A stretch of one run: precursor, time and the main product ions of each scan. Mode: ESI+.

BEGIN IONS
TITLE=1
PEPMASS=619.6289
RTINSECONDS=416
72.0808 275
187.1071 999
540.0035 384
619.6270 778
END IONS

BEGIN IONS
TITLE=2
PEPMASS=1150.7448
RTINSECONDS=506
70.0653 65
86.0968 944
136.0755 999
213.1589 297
END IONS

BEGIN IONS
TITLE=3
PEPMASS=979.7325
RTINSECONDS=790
104.1071 999
482.3593 839
977.6890 120
979.7267 382
END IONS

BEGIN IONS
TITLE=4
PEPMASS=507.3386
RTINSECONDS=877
86.0968 106
104.1073 999
125.0000 116
184.0732 376
END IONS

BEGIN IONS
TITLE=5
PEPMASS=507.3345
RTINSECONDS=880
86.0968 116
104.1071 999
124.9995 111
184.0730 385
END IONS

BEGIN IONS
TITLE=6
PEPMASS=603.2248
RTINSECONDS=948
262.2545 43
498.2037 259
527.2076 181
603.2220 999
END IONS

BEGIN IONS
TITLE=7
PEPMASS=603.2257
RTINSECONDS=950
184.0728 30
484.1867 35
498.2046 302
527.2086 175
603.2227 999
END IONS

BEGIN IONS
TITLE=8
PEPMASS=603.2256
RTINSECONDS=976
483.1796 33
498.2044 339
527.2075 221
603.2216 999
END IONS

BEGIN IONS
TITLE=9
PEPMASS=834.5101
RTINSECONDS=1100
184.0725 999
277.1787 230
834.5090 102
END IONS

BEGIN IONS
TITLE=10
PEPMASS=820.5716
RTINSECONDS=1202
104.1068 362
132.1014 112
184.0725 999
818.6026 51
820.5692 261
END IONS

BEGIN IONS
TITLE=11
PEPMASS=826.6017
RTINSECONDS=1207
104.1070 237
184.0729 999
823.6392 64
826.6046 293
END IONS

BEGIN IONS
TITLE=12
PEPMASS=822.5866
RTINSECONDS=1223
104.1068 999
132.1014 316
184.0727 538
820.5732 45
822.5857 984
END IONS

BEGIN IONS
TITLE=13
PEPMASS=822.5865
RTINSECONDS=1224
104.1067 999
132.1014 302
184.0724 410
822.5866 946
END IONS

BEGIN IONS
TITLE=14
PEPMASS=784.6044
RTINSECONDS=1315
86.0966 49
184.0727 999
236.1494 66
784.6052 231
END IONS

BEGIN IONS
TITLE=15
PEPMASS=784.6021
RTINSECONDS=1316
86.0965 42
184.0727 999
236.1498 66
784.6051 241
END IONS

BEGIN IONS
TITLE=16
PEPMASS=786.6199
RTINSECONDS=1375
86.0967 44
184.0727 999
498.3789 220
524.3940 88
786.6207 745
END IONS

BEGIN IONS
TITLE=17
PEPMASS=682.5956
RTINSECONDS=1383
85.0285 940
95.0852 53
132.1016 157
680.5791 117
682.5955 999
END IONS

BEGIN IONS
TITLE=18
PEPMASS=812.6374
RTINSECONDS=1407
184.0729 999
524.3939 233
810.5991 115
812.6384 701
END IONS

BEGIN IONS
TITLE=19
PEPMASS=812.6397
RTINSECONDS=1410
86.0962 42
184.0727 999
524.3935 158
810.6006 103
812.6378 480
END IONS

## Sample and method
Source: Orbicella faveolata
Mass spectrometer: impact II
Preparation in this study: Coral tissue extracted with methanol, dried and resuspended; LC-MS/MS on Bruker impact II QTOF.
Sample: time: Summer; material: coral tissue extract
Study: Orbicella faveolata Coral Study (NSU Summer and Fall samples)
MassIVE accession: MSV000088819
